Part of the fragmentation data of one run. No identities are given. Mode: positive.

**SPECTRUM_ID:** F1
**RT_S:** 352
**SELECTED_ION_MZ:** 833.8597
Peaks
mz[184.0738]=33
mz[219.1740]=6
mz[806.5691]=98
mz[818.5657]=100

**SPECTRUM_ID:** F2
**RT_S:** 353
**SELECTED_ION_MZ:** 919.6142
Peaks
mz[552.3390]=3
mz[651.5359]=32
mz[677.5518]=13
mz[727.5641]=100
mz[798.5093]=5
mz[806.5698]=5
mz[818.5557]=7
mz[833.5955]=7
mz[862.5627]=14
mz[912.5750]=88
mz[919.6166]=19

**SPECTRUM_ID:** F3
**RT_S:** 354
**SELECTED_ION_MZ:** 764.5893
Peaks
mz[184.0735]=50
mz[337.2735]=4
mz[623.5010]=52
mz[706.5367]=60
mz[756.5527]=100

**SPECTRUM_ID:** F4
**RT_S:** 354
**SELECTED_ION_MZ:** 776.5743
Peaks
mz[184.0733]=34
mz[337.2716]=10
mz[579.5307]=4
mz[623.5010]=95
mz[635.5015]=3
mz[706.5342]=80
mz[756.5512]=52
mz[764.5343]=100
mz[776.5739]=52

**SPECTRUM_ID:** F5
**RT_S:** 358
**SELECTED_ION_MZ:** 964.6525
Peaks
mz[184.0733]=17
mz[832.5851]=100
mz[906.5995]=82
mz[964.6560]=23

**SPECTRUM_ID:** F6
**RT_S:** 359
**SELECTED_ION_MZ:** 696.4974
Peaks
mz[147.1161]=7
mz[161.1308]=6
mz[175.1487]=6
mz[189.1645]=4
mz[203.1780]=4
mz[215.1816]=4
mz[233.2268]=3
mz[243.2056]=3
mz[247.2426]=3
mz[259.2449]=4
mz[287.2786]=4
mz[336.2319]=12
mz[361.2738]=28
mz[369.3521]=100
mz[404.3872]=3
mz[555.4741]=6
mz[581.5413]=4
mz[696.4907]=74

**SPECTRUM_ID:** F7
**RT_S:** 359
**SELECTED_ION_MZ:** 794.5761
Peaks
mz[184.0732]=14
mz[369.3520]=7
mz[604.5389]=3
mz[605.5325]=21
mz[649.5139]=6
mz[732.5525]=100
mz[738.5082]=3
mz[790.5901]=25
mz[794.5680]=16

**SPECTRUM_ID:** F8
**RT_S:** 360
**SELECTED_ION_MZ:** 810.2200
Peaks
mz[184.0732]=93
mz[185.0768]=36
mz[186.0782]=34
mz[187.0817]=7
mz[369.3517]=4
mz[603.5346]=5
mz[604.5355]=6
mz[605.5350]=40
mz[625.5141]=16
mz[649.5139]=5
mz[732.5496]=100
mz[738.5205]=3
mz[790.5914]=27
mz[794.5635]=41
mz[807.5671]=3
mz[807.9946]=4

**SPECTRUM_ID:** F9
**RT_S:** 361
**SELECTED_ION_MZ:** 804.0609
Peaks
mz[184.0730]=8
mz[603.5341]=100
mz[651.5258]=3
mz[730.5948]=52
mz[734.5551]=5
mz[775.5493]=5
mz[792.5699]=12

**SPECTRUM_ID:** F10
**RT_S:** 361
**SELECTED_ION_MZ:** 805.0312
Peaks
mz[184.0733]=9
mz[603.5320]=100
mz[730.5880]=54
mz[734.5576]=5
mz[775.5529]=5
mz[792.5656]=10

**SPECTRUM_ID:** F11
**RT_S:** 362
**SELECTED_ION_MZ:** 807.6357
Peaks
mz[86.0983]=3
mz[125.0010]=8
mz[184.0739]=100
mz[184.8574]=6
mz[184.9662]=4
mz[185.0757]=31
mz[496.3407]=3
mz[497.3442]=3
mz[805.0020]=21

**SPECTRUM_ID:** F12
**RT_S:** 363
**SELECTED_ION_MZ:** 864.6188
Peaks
mz[184.0745]=8
mz[385.2755]=4
mz[645.4877]=3
mz[723.5338]=100
mz[769.4808]=4
mz[806.5688]=77
mz[828.5538]=10

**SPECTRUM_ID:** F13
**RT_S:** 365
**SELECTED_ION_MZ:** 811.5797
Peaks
mz[184.0737]=12
mz[185.0758]=5
mz[186.0775]=6
mz[187.0813]=2
mz[603.5309]=2
mz[604.5353]=17
mz[623.5022]=2
mz[624.5043]=18
mz[626.5217]=12
mz[627.5333]=3
mz[652.5334]=3
mz[681.4741]=2
mz[705.5842]=50
mz[735.5561]=5
mz[754.5430]=2
mz[793.5623]=31
mz[811.5793]=100

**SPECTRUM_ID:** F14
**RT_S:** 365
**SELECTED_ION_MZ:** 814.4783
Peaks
mz[627.5345]=3
mz[628.5345]=5
mz[629.5436]=45
mz[673.5164]=100
mz[811.5806]=6

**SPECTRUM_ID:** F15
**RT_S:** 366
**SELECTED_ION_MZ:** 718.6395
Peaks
mz[125.0004]=6
mz[184.0734]=100
mz[184.8565]=3
mz[184.9616]=5
mz[185.0755]=33
mz[700.5807]=14
mz[716.3020]=7

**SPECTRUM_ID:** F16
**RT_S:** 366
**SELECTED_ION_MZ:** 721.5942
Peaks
mz[184.0739]=100
mz[185.0767]=21
mz[186.0780]=3
mz[718.5907]=22

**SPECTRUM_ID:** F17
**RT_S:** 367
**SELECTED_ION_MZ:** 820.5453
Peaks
mz[125.0007]=4
mz[184.0737]=100
mz[385.2726]=7
mz[496.3410]=3
mz[782.5679]=77
mz[820.5433]=25

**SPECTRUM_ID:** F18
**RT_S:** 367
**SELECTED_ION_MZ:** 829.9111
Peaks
mz[184.0738]=43
mz[338.3071]=6
mz[385.2752]=28
mz[761.4437]=6
mz[782.5663]=100
mz[820.5454]=77

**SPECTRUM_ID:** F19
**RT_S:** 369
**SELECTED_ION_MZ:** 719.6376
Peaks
mz[184.0736]=100
mz[185.0766]=37
mz[186.0782]=16
mz[264.2704]=5
mz[520.5110]=5
mz[682.5642]=13
mz[700.5704]=6
mz[701.5843]=6
mz[717.3044]=4

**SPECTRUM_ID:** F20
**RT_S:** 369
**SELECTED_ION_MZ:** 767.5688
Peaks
mz[623.5031]=23
mz[624.5078]=24
mz[625.5104]=20
mz[626.5125]=100

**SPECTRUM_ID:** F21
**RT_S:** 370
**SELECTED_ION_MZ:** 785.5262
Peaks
mz[184.0742]=100
mz[185.0770]=35
mz[186.0784]=22
mz[783.0741]=4

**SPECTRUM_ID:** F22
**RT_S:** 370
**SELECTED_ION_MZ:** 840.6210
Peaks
mz[184.0740]=20
mz[655.5553]=13
mz[699.5334]=42
mz[782.5681]=100
mz[785.5781]=64

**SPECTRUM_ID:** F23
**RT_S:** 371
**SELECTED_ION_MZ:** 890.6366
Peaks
mz[184.0737]=23
mz[655.5576]=11
mz[699.5344]=43
mz[782.5693]=92
mz[785.5789]=9
mz[832.5834]=100
mz[840.5629]=51
mz[890.6339]=26

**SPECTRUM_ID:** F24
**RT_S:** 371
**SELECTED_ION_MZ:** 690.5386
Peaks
mz[184.0739]=37
mz[549.4863]=32
mz[690.5371]=100

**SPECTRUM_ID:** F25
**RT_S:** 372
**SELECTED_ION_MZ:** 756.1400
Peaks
mz[184.0734]=31
mz[362.2448]=4
mz[364.2596]=6
mz[383.2592]=14
mz[385.2705]=4
mz[549.4893]=24
mz[577.5165]=8
mz[605.4933]=4
mz[623.5082]=4
mz[690.5368]=83
mz[706.5331]=33
mz[746.5486]=100

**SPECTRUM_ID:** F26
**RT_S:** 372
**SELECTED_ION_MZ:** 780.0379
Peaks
mz[184.0728]=7
mz[385.2720]=34
mz[388.2610]=15
mz[575.5010]=3
mz[597.4822]=10
mz[623.5051]=4
mz[624.5046]=4
mz[625.5041]=4
mz[631.5077]=12
mz[651.5349]=15
mz[690.5366]=12
mz[721.4744]=12
mz[746.5143]=6
mz[746.5618]=12
mz[756.5544]=10
mz[772.5229]=100

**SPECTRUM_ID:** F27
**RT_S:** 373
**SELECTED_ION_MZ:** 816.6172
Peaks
mz[184.0742]=30
mz[631.5563]=11
mz[675.5319]=8
mz[758.5687]=100
mz[808.5848]=36
mz[816.6089]=29

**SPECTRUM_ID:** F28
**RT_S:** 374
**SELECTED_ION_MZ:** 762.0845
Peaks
mz[184.0737]=33
mz[185.0768]=9
mz[186.0776]=4
mz[760.5750]=100

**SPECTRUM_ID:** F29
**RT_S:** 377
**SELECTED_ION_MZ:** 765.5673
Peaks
mz[313.2755]=3
mz[579.5351]=4
mz[580.5375]=32
mz[599.5038]=8
mz[623.5029]=10
mz[624.5049]=100

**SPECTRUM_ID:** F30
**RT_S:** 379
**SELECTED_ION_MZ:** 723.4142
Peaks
mz[184.0744]=37
mz[359.2602]=4
mz[360.2621]=6
mz[575.5026]=100
mz[582.4985]=4
mz[716.5559]=73

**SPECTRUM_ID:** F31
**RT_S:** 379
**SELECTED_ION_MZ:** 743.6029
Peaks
mz[184.0735]=42
mz[314.2792]=5
mz[315.2798]=4
mz[359.2581]=12
mz[360.2603]=14
mz[362.2450]=3
mz[362.2836]=3
mz[364.2599]=9
mz[365.2691]=7
mz[575.5030]=100
mz[582.4901]=12
mz[600.5018]=18
mz[601.5044]=17
mz[602.5101]=89
mz[628.5349]=3
mz[716.5519]=97
mz[723.4229]=9
mz[723.5147]=97
mz[743.5974]=60

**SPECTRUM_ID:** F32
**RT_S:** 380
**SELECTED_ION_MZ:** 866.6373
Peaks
mz[184.0744]=4
mz[725.5475]=100
mz[808.5826]=17
mz[858.5996]=16

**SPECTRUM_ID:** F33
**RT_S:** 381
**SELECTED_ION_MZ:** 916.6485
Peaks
mz[184.0748]=3
mz[725.5497]=100
mz[808.5826]=11
mz[858.5947]=13
mz[866.5690]=57
mz[916.6516]=6

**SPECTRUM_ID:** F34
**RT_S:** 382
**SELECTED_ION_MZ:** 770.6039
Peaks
mz[184.0742]=12
mz[579.5342]=15
mz[580.5361]=20
mz[581.5398]=100
mz[746.5694]=55
mz[753.5527]=13

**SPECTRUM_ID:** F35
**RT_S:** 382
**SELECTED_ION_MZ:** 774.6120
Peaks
mz[184.0737]=7
mz[579.5348]=16
mz[580.5371]=20
mz[581.5412]=100
mz[716.5596]=19
mz[746.5685]=15
mz[753.5567]=5
mz[770.5689]=14

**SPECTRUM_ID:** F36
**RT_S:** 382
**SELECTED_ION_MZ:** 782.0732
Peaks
mz[184.0742]=62
mz[195.0042]=4
mz[387.2899]=6
mz[388.2628]=3
mz[579.5348]=15
mz[580.5396]=24
mz[581.5403]=100
mz[633.5266]=6
mz[716.5552]=58
mz[746.5643]=17
mz[753.5481]=6
mz[770.5740]=12
mz[774.5612]=92

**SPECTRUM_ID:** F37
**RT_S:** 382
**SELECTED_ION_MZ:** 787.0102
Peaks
mz[184.0741]=100
mz[185.0768]=25
mz[186.0784]=13
mz[579.5352]=3
mz[580.5332]=5
mz[581.5395]=24
mz[716.5555]=13
mz[746.5652]=4
mz[774.5333]=11
mz[774.5837]=14
mz[782.5684]=87

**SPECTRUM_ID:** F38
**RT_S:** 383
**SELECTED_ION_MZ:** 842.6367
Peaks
mz[184.0743]=12
mz[657.5723]=16
mz[784.5826]=100
mz[786.5933]=9
mz[787.5938]=8

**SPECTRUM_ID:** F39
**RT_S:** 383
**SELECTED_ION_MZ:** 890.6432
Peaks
mz[184.0742]=17
mz[548.5361]=7
mz[626.5226]=7
mz[651.5267]=4
mz[657.5723]=14
mz[665.5469]=14
mz[784.5803]=94
mz[790.5030]=3
mz[792.5858]=100
mz[832.5803]=33
mz[842.5965]=27
mz[850.5994]=58
mz[872.6415]=7
mz[890.6382]=22

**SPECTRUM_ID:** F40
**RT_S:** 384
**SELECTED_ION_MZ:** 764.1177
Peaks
mz[579.5339]=100
mz[623.5032]=68

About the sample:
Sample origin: Mus musculus
Method: QTOF positive mode
Time: 1 year old
Sex: male
Material: retinal tissue
Title: Metabolomics Workbench ST000681 - GNPS - Retinal tissue knockout to study efflux of cholesterol (AGCA1/G1 double KO - TY and LysM cre)
Accession: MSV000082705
